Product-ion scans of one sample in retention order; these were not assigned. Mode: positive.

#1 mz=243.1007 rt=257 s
strong (>30%): 107.051 123.042 133.065 243.103
medium (5-30%): 111.043 120.054 120.089 124.047 132.051 134.065 137.059 149.061 154.078 166.093 167.062 184.084 196.074 205.094 209.115 225.124 237.215
weak (<5%): 108.053 112.109 134.994 145.102 226.177

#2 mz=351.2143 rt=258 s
strong (>30%): 335.698 349.205 351.213
medium (5-30%): 107.090 121.097 123.085 128.050 129.142 139.076 145.100 148.118 151.108 156.085 157.077 159.081 161.135 163.057 165.094 167.093 179.077 197.131 201.128 206.137 217.035 239.175 262.234 270.145 274.158 312.136 314.663 326.134 327.104 333.206 334.212 340.206 349.152

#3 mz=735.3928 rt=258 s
strong (>30%): 201.125 229.115 344.145 735.389
medium (5-30%): 86.094 120.079 122.949 135.044 156.105 202.125 206.118 230.121 279.176 309.173 311.124 341.047 345.142 350.089 367.114 429.233 453.194 457.234 489.023 527.619 531.160 553.230 573.850 575.316 604.291 605.301 615.331 689.032 711.818 732.347 733.081 733.340

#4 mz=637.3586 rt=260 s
strong (>30%): 299.140 359.159 387.191 388.197 466.233 591.315 635.348 637.354
medium (5-30%): 129.101 178.088 180.097 227.965 256.118 271.051 275.095 300.143 333.185 358.149 360.163 386.185 389.194 406.210 421.243 464.216 465.224 467.241 468.250 510.265 511.268 512.276 513.285 514.200 586.655 589.306 590.307 592.313

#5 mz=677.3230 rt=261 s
strong (>30%): 109.028 127.036 163.061 169.049 187.061 247.082 439.347 457.368 458.373
medium (5-30%): 81.036 109.102 115.040 121.100 128.042 133.102 141.017 145.048 159.032 163.146 187.148 203.179 204.090 205.157 216.143 229.090 248.085 260.711 271.058 325.116 336.080 339.063 421.344 440.355 615.393 633.380 675.382

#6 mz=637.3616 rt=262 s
strong (>30%): 299.141 387.190 466.236 512.277 513.285 589.300 591.317 635.338 637.352
medium (5-30%): 152.042 160.078 166.083 271.063 271.143 285.170 298.136 346.194 359.161 387.159 389.197 421.252 465.228 467.232 484.244 485.247 510.252 511.261 514.284 540.170 580.617 590.302 592.329 593.331 634.261 635.267 635.427

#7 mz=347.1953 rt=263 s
strong (>30%): 257.163 347.197
medium (5-30%): 195.113 199.068 209.084 211.089 211.129 213.107 215.153 224.136 243.151 245.129 247.138 250.917 257.197 258.172 272.104 273.170 274.167 291.198 301.151 302.167 303.162 313.186 316.127 316.172 319.170 321.698 328.160
weak (<5%): 105.070 121.084 238.153 246.143 309.205 325.129 345.248

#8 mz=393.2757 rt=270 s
strong (>30%): 173.114 393.271
medium (5-30%): 77.039 107.051 107.087 112.039 117.069 138.051 143.084 155.083 163.046 164.997 169.065 171.083 203.144 213.124 219.115 243.181 249.175 255.063 271.164 277.219 284.136 300.189 303.229 312.176 324.674 335.099 347.181 347.224 353.048 353.232 375.259 385.744 391.206 391.286

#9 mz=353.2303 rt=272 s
strong (>30%): 351.213 353.232
medium (5-30%): 95.084 111.041 114.057 121.065 123.081 148.056 163.082 163.146 178.052 187.110 193.098 199.149 205.132 213.122 227.145 228.102 235.152 245.222 259.102 261.117 263.234 278.145 283.127 287.203 319.190 321.076 330.168 337.119 337.206 338.235 342.048 346.178 350.353 351.138

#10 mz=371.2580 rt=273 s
strong (>30%): 147.116 355.267 371.260
medium (5-30%): 83.088 86.095 107.086 157.100 159.115 161.098 161.126 171.102 171.120 181.124 189.130 196.125 197.131 205.131 206.129 241.124 245.147 246.079 259.167 278.117 290.198 300.142 309.195 319.245 326.134 328.098 337.242 343.258 351.232 353.254 354.213 369.178 369.221

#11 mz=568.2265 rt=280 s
strong (>30%): 411.220 429.231 527.197 545.208
medium (5-30%): 373.282 393.209 394.212 412.224 427.215 447.242 448.242 449.239 465.255 491.175 509.187 528.201 543.194 544.200 546.210 547.208
weak (<5%): 271.094 355.267 430.230 527.124 529.207

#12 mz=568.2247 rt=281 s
strong (>30%): 411.219 429.229 527.195 545.208
medium (5-30%): 393.210 412.224 430.231 447.243 448.244 465.256 491.176 509.191 528.197 546.211 547.213
weak (<5%): 356.271 373.268

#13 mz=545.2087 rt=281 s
strong (>30%): 411.216 429.241 527.199 543.167 545.208
medium (5-30%): 107.085 120.086 165.094 174.110 185.122 245.143 247.167 285.724 348.075 355.261 373.280 393.206 394.225 398.212 409.181 412.217 413.219 427.195 447.248 448.243 462.206 465.218 465.257 478.216 491.173 509.182 518.412 529.209 542.306 543.261 543.323

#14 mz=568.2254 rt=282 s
strong (>30%): 411.219 527.197 545.209
medium (5-30%): 86.097 355.260 393.211 412.226 429.229 430.239 447.243 448.246 465.248 466.252 491.176 509.190 528.205 529.194 546.214 547.209

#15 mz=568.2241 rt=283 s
strong (>30%): 411.220 429.231 527.197 545.211
medium (5-30%): 393.211 412.225 430.231 447.241 448.247 465.253 491.178 509.186 528.197 546.213 547.211
weak (<5%): 394.206 466.254 529.196

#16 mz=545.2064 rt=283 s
strong (>30%): 393.212 411.218 447.240 527.202 528.203 545.207
medium (5-30%): 86.099 101.062 106.076 138.093 189.058 229.204 242.156 245.942 306.168 345.198 355.261 356.269 405.479 409.152 429.225 430.235 445.245 463.209 465.247 478.219 486.088 493.215 507.308 509.168 509.197 509.585 525.255 530.229 542.303 543.177

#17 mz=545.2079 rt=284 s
strong (>30%): 527.201 545.207
medium (5-30%): 137.099 184.073 196.071 286.212 305.701 355.256 359.176 373.279 389.155 391.277 393.162 393.209 409.182 411.223 412.245 427.194 428.199 429.229 429.314 431.226 447.243 465.253 467.196 487.717 507.281 508.008 521.954 529.204 542.350 543.161
weak (<5%): 295.084 313.184 413.274 494.695

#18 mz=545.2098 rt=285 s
strong (>30%): 411.219 429.297 527.200 545.211
medium (5-30%): 141.105 143.012 166.138 197.133 231.182 261.109 293.206 313.216 355.267 373.272 378.227 393.213 408.201 410.210 411.291 417.675 426.197 427.198 427.677 429.238 430.248 430.300 447.240 448.235 465.248 491.185 509.191 516.502 528.195 529.210 542.253 543.333

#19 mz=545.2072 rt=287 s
strong (>30%): 393.204 411.217 429.301 527.194 545.210
medium (5-30%): 84.086 111.082 121.040 124.999 159.114 185.139 210.136 213.162 227.126 237.114 293.245 332.135 355.265 373.272 377.105 411.279 412.179 429.260 430.297 447.236 478.211 483.205 509.187 509.379 509.788 510.183 515.711 528.201 529.230 542.352 543.208

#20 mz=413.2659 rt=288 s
strong (>30%): 413.265
medium (5-30%): 86.095 109.099 119.050 132.010 132.087 152.082 166.077 177.055 184.067 195.116 203.180 219.103 219.178 222.116 274.207 276.197 286.115 288.182 289.136 289.215 293.208 301.136 306.141 354.130 357.266 369.190 371.209 376.190 377.266 379.257 382.210 384.177 395.284 396.259 411.241

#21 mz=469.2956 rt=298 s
strong (>30%): 355.265 356.268 373.274 392.248 401.251 410.260 411.220 419.265 419.756 428.271 429.233 447.239 457.786 465.254 466.261
medium (5-30%): 117.072 145.100 147.114 159.117 175.149 213.161 410.761 411.261 412.225 420.269 428.770 430.234 431.280 446.280 446.782 448.237 448.274 448.781 457.733 458.291 458.792

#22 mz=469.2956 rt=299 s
strong (>30%): 355.265 410.262 411.217 419.263 428.269 429.230 446.279 447.244 448.246 457.787 458.289 465.248
medium (5-30%): 147.115 159.116 161.133 175.114 181.122 187.146 337.256 356.264 393.211 398.231 410.758 411.766 412.230 419.758 428.773 430.238 431.284 437.281 446.783 448.783 449.281 466.248 467.250 467.317

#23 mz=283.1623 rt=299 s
strong (>30%): 206.116 215.119 224.124 233.130 242.135 251.143 260.143 272.157
medium (5-30%): 96.082 146.069 163.070 170.079 176.077 177.092 178.088 179.095 184.042 187.110 189.167 193.037 195.121 197.110 205.114 219.137 223.150 251.099 263.271 265.260 269.149 271.111 273.109 273.158 274.165 279.206 281.139

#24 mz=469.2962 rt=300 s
strong (>30%): 145.099 355.265 410.255 411.218 419.261 429.227 437.779 446.282 446.779 447.239 448.251 448.785 457.786 465.250
medium (5-30%): 81.071 133.103 147.115 161.131 337.253 373.274 392.247 399.225 410.758 419.760 430.226 431.269 432.278 453.301 454.314 458.294 458.788 466.250 467.234 467.259 467.301 467.329

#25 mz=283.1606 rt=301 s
strong (>30%): 215.122 224.124 233.131 251.137 260.147
medium (5-30%): 83.085 85.067 85.099 97.070 109.067 177.136 178.079 179.147 181.108 183.084 189.050 190.103 191.103 196.134 205.093 206.039 206.114 212.108 214.120 215.177 217.142 242.136 254.146 255.028 265.256 269.102 271.158 274.152 274.190 278.151 279.089

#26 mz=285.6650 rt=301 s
strong (>30%): 206.116 224.123 233.130 242.135 251.139 260.144 263.150 272.156 274.156
medium (5-30%): 130.071 143.007 150.062 151.006 159.118 167.048 185.129 200.113 210.138 215.122 224.225 225.007 225.125 231.087 236.127 241.174 245.139 253.003 262.888 273.161 277.212 281.234

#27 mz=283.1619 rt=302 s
strong (>30%): 215.119 224.125 233.132 242.142 251.148 274.159
medium (5-30%): 84.080 86.972 106.073 119.087 121.043 143.057 146.111 153.096 161.132 163.114 173.035 174.079 191.105 197.054 198.094 198.147 213.079 219.133 225.122 232.921 255.172 260.142 261.154 262.831 263.151 268.173 268.197 268.967 271.721 272.155

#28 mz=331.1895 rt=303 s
strong (>30%): 331.193
medium (5-30%): 75.876 95.036 145.100 148.048 163.048 171.079 191.083 203.108 208.096 209.090 209.136 214.129 215.106 253.189 261.217 262.875 267.176 269.187 279.246 285.175 306.212 311.221 312.137 313.263 314.269 315.277
weak (<5%): 81.065 133.099 137.043 169.103 218.129 247.099 271.150 279.144 279.890

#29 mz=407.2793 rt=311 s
strong (>30%): 353.247 371.255 389.269 407.281
medium (5-30%): 95.086 114.070 147.117 159.117 169.099 197.129 223.146 225.131 227.142 235.099 239.184 243.137 259.171 275.220 292.127 307.238 325.257 326.245 335.239 336.240 351.219 354.255 357.226 368.676 372.260 374.160 383.287 387.256 390.278 394.242 405.266 405.733

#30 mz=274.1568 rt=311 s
strong (>30%): 224.126 260.149 272.156
medium (5-30%): 85.063 95.089 106.001 128.041 129.070 143.087 146.113 155.084 169.105 170.968 176.085 188.151 191.106 192.913 196.128 197.107 199.063 199.116 200.060 203.104 204.089 206.114 206.769 225.119 227.129 235.085 242.137 245.080 251.120 262.145 263.130 263.149 272.216

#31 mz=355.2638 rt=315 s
strong (>30%): 355.262
medium (5-30%): 86.098 93.068 111.079 122.107 130.125 137.134 143.083 145.099 147.119 149.062 149.133 159.119 161.137 178.082 179.032 211.126 215.144 227.139 233.137 241.196 245.218 255.211 256.197 261.830 262.079 263.237 308.224 310.267 321.240 321.686 323.700 337.246 338.093 339.228 353.252

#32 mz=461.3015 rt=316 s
strong (>30%): 274.142 337.176 393.240 461.297
medium (5-30%): 84.080 114.061 119.085 130.085 133.063 147.118 178.164 183.185 190.169 200.114 208.097 220.149 225.165 232.095 255.168 267.230 330.208 338.182 342.208 361.249 391.232 405.231 406.242 408.318 433.304 440.163 444.304 445.296 449.276 454.766 458.302 459.257

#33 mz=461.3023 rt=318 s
strong (>30%): 130.087 461.301
medium (5-30%): 84.079 117.074 126.096 129.074 131.087 145.103 157.102 159.000 161.131 171.125 173.101 233.080 255.170 256.182 274.133 283.149 287.219 324.172 337.178 343.203 347.147 393.236 397.195 405.235 418.249 427.237 429.729 441.335 445.276 447.238 456.244 458.358 459.272 459.311

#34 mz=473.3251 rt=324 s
strong (>30%): 473.328
medium (5-30%): 121.100 128.068 131.083 147.123 157.098 159.122 161.125 163.116 173.136 175.147 184.075 200.045 202.126 205.182 219.178 231.185 244.113 255.168 391.294 397.278 398.283 409.308 411.312 435.288 436.289 437.298 440.128 441.343 447.285 453.295 453.335 455.314 456.309 471.260 471.344

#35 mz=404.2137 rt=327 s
strong (>30%): 404.212
medium (5-30%): 84.083 95.087 124.068 145.099 154.197 168.018 176.036 185.132 190.069 199.148 226.167 227.176 246.171 257.179 273.113 287.089 329.187 335.212 341.260 351.223 353.240 359.264 369.244 371.252 387.246 388.268 389.277 390.277 391.671 394.687 395.192 396.246 398.239 402.223 402.308

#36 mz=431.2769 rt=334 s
strong (>30%): 431.279
medium (5-30%): 287.218 353.247 429.261
weak (<5%): 81.073 85.028 101.097 155.081 157.098 173.124 175.153 183.133 189.141 200.073 214.884 221.066 223.200 279.227 288.220 306.669 320.159 335.222 348.226 361.138 375.167 389.228 389.266 397.248 410.767 411.280 411.733 412.310 417.185 428.759 429.199 429.348

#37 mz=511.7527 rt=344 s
strong (>30%): 481.085 500.247 500.749 501.246
medium (5-30%): 85.027 121.101 131.082 161.134 163.150 183.044 185.013 189.164 219.018 237.029 261.031 279.036 280.067 293.018 294.150 335.028 336.031 425.096 482.092 483.100 491.253 491.746 492.248 511.751
weak (<5%): 170.995 203.178 211.150 280.045 365.073 439.099 507.760 510.190

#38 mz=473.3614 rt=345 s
strong (>30%): 147.119 161.130 163.147 437.338 471.335 473.365
medium (5-30%): 95.085 102.056 119.085 131.083 133.101 135.116 145.100 159.114 175.146 177.057 185.129 187.149 191.135 194.162 203.179 205.157 207.178 215.180 247.172 407.303 409.309 425.224 425.335 438.344 453.301 455.346 456.316 457.277 458.333 471.271

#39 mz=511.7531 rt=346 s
strong (>30%): 500.247 500.745
medium (5-30%): 219.018 279.036 425.094 481.086 491.240 501.248
weak (<5%): 121.101 170.995 177.009 189.005 189.163 203.180 207.034

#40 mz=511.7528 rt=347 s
strong (>30%): 500.245 500.746
medium (5-30%): 481.085 491.256 501.246 501.741 509.357
weak (<5%): 123.117 133.103 279.039 293.022

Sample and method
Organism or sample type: Mus musculus
Mass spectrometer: maXis
Time: 2-3 months
Treatment: normal chow diet
Extract: ethanol-water (9:1)
Health: TGFbRflox/flox
Antibiotics: none
Strain: FVB
Material: feces
Method: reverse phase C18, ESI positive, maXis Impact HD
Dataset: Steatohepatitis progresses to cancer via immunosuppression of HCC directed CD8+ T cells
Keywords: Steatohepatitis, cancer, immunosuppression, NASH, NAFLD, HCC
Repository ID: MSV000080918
